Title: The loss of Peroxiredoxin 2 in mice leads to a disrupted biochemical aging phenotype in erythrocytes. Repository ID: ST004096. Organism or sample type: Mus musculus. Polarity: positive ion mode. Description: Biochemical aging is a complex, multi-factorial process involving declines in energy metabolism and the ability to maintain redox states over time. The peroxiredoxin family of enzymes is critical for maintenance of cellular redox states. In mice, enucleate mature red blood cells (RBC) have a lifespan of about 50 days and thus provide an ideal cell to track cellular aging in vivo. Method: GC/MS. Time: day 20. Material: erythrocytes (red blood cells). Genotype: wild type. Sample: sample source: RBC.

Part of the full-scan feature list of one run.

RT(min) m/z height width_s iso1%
3.80 68.3 6.6e4 2 -
3.80 265.1 6.1e4 3 -
3.81 282.2 1.5e5 2 -
3.82 267.1 9.3e4 1 -
3.82 145.5 6.8e4 2 -
3.82 119.5 6.3e4 2 -
3.83 116.0 1.3e5 1 -
3.83 158.2 7.9e4 2 -
3.84 132.2 6.5e4 1 -
3.86 142.2 1.3e5 1 -
3.88 131.1 9.7e4 8 -
3.88 181.1 6.6e4 2 -
3.89 68.2 2.5e5 2 -
3.89 84.1 2.4e5 2 -
3.89 97.0 1.9e5 1 -
3.89 125.4 1.9e5 2 -
3.89 99.1 1.4e5 2 -
3.89 112.8 9.3e4 2 -
3.89 197.1 8.5e4 2 -
3.89 52.0 7.1e4 3 -
3.89 93.1 6.5e4 2 -
3.89 113.3 2.9e5 2 -
3.89 54.2 2.8e5 1 -
3.89 55.1 2.3e5 2 -
3.89 106.0 1.6e5 1 -
3.89 168.1 1.1e5 1 -
3.89 50.3 1.1e5 2 -
3.89 197.4 1.0e5 2 -
3.89 52.3 1.0e5 2 -
3.89 124.8 9.9e4 2 -
3.89 166.8 7.4e4 1 -
3.89 154.1 7.0e4 2 -
3.89 98.2 6.2e4 2 -
3.89 51.1 1.4e5 2 -
3.89 96.2 1.4e5 1 -
3.89 267.2 9.9e4 1 -
3.89 53.1 7.9e4 2 -
3.90 103.2 8.2e4 2 -
3.91 120.2 2.8e5 1 -
3.91 193.1 1.2e5 8 -
3.91 104.2 7.4e4 2 -
3.91 265.2 7.3e4 1 -
3.91 119.2 1.1e5 1 -
3.91 205.8 6.1e4 1 -
3.92 169.8 6.9e4 2 -
3.92 206.3 1.0e5 2 -
3.94 63.0 6.0e4 3 -
3.95 193.3 6.8e4 1 -
3.96 157.2 3.0e5 2 19
3.96 189.2 9.7e4 9 -
3.96 55.2 9.2e4 1 -
3.96 205.3 6.1e4 3 -
3.96 221.0 7.9e4 2 -
3.96 190.3 7.2e4 3 -
3.96 172.3 8.9e4 1 19
3.96 143.2 8.2e4 1 -
3.97 117.2 6.0e4 6 -
3.97 96.0 7.0e4 2 -
3.99 132.8 8.0e4 3 -
3.99 120.5 6.7e4 3 -
3.99 145.2 8.4e4 2 -
4.00 187.6 9.4e4 1 -
4.00 251.0 6.2e4 1 -
4.01 194.1 6.2e4 2 -
4.01 131.1 8.5e4 1 -
4.02 209.1 9.3e4 3 -
4.03 98.1 2.6e5 1 13
4.03 85.2 1.4e5 2 -
4.03 57.2 1.4e5 2 -
4.03 68.1 1.1e5 1 -
4.03 141.2 1.0e5 1 -
4.04 55.1 2.1e5 1 -
4.04 124.1 1.9e5 1 -
4.04 54.1 1.4e5 1 -
4.04 125.2 1.4e5 1 -
4.04 113.2 1.0e5 1 -
4.04 112.1 9.1e4 1 -
4.04 96.0 9.0e4 4 -
4.04 67.1 8.3e4 2 -
4.04 84.2 1.6e5 2 -
4.04 66.3 9.1e4 2 -
4.04 129.2 7.6e4 2 -
4.04 53.0 6.5e4 2 -
4.05 187.8 1.2e5 2 -
4.06 282.1 1.0e5 2 -
4.06 248.2 1.4e5 1 -
4.06 51.4 6.5e4 2 -
4.06 206.6 2.5e5 1 -
4.06 209.0 1.0e5 3 -
4.07 119.7 8.4e4 2 -
4.08 191.1 2.0e5 1 -
4.08 172.6 1.8e5 2 -
4.08 204.9 1.5e5 1 -
4.08 220.4 1.3e5 1 -
4.08 136.1 8.9e4 1 -
4.08 113.2 7.5e4 2 -
4.09 116.1 2.9e5 1 -
4.09 189.1 2.4e5 1 -
4.09 265.1 2.2e5 1 -
4.09 260.5 1.9e5 1 -
4.09 119.0 1.9e5 1 -
4.09 137.0 1.7e5 1 -
4.09 205.4 1.7e5 1 -
4.09 172.1 1.7e5 2 -
4.09 99.2 1.7e5 1 -
4.09 134.1 1.6e5 1 -
4.09 103.0 1.6e5 2 -
4.09 196.1 1.6e5 1 14
4.09 57.1 1.5e5 1 -
4.09 157.1 1.5e5 1 -
4.09 87.1 1.5e5 1 -
4.09 66.1 1.5e5 1 -
4.09 121.0 1.4e5 2 -
4.09 129.1 1.4e5 1 -
4.09 118.0 1.3e5 2 -
4.09 122.1 1.3e5 1 -
4.09 130.0 1.3e5 1 -
4.09 250.1 1.2e5 1 -
4.09 193.1 1.2e5 3 -
4.09 55.1 1.1e5 1 -
4.09 60.1 1.1e5 1 -
4.09 61.1 1.1e5 1 -
4.09 177.0 1.1e5 1 -
4.09 155.0 9.7e4 1 -
4.09 104.0 9.1e4 1 -
4.09 123.1 9.0e4 1 -
4.09 251.1 8.5e4 1 -
4.09 246.2 7.9e4 1 -
4.09 225.0 7.8e4 1 -
4.09 52.2 7.7e4 1 -
4.09 63.1 7.7e4 2 -
4.09 138.1 7.5e4 2 -
4.09 317.2 7.0e4 1 -
4.09 190.1 6.9e4 2 -
4.09 114.0 6.8e4 2 -
4.09 98.4 6.0e4 1 -
4.09 197.6 6.0e4 1 -
4.09 178.0 2.7e5 1 19
4.09 86.1 2.4e5 1 -
4.09 144.1 1.9e5 1 -
4.09 120.1 1.5e5 2 -
4.09 105.0 1.0e5 1 -
4.09 143.1 9.4e4 2 -
4.09 113.0 8.5e4 2 -
4.09 171.5 7.5e4 1 -
4.09 85.0 7.1e4 1 -
4.09 142.1 6.8e4 1 -
4.09 62.7 8.6e4 1 -
4.13 209.1 1.1e5 1 -
4.14 71.6 1.1e5 2 -
4.15 187.5 8.5e4 2 -
4.16 295.2 2.5e5 1 34
4.16 190.3 7.0e4 2 -
4.16 191.1 2.3e5 1 -
4.17 280.6 9.3e4 2 -
4.18 209.3 9.6e4 2 -
4.18 206.2 8.5e4 5 -
4.18 116.1 7.4e4 1 -
4.18 145.0 8.8e4 1 -
4.20 318.1 1.8e5 1 35
4.20 225.1 1.4e5 1 -
4.20 100.1 1.0e5 4 -
4.20 105.0 6.1e4 1 -
4.20 151.1 6.1e4 2 20
4.21 221.2 7.0e4 1 -
4.21 119.9 1.4e5 3 -
4.21 146.4 1.2e5 1 -
4.22 115.0 2.2e5 1 -
4.22 131.1 1.0e5 1 -
4.22 84.2 7.3e4 2 -
4.22 93.0 6.1e4 1 -
4.22 58.1 1.8e5 1 -
4.22 173.2 7.2e4 2 -
4.22 174.2 6.3e4 2 -
4.23 85.2 1.5e5 1 -
4.23 57.2 6.8e4 3 -
4.23 148.0 1.1e5 4 -
4.24 172.1 1.0e5 1 -
4.24 96.2 6.3e4 2 -
4.25 117.0 8.7e4 2 -
4.25 189.3 7.6e4 1 -
4.25 267.1 6.8e4 1 -
4.26 170.1 8.3e4 4 -
4.27 68.6 7.4e4 1 -
4.27 206.0 7.2e4 3 -
4.28 115.4 7.6e4 1 -
4.28 267.2 6.0e4 3 -
4.29 66.0 6.7e4 2 -
4.30 280.8 1.1e5 3 -
4.30 93.1 6.4e4 1 -
4.30 84.0 1.2e5 1 -
4.30 57.1 2.0e5 1 -
4.30 187.5 6.2e4 1 -
4.32 295.2 1.3e5 1 -
4.32 120.4 8.2e4 1 -
4.32 296.3 7.0e4 1 -
4.32 205.4 6.6e4 2 -
4.32 205.9 8.1e4 1 -
4.33 170.1 1.0e5 4 -
4.33 66.4 7.1e4 2 -
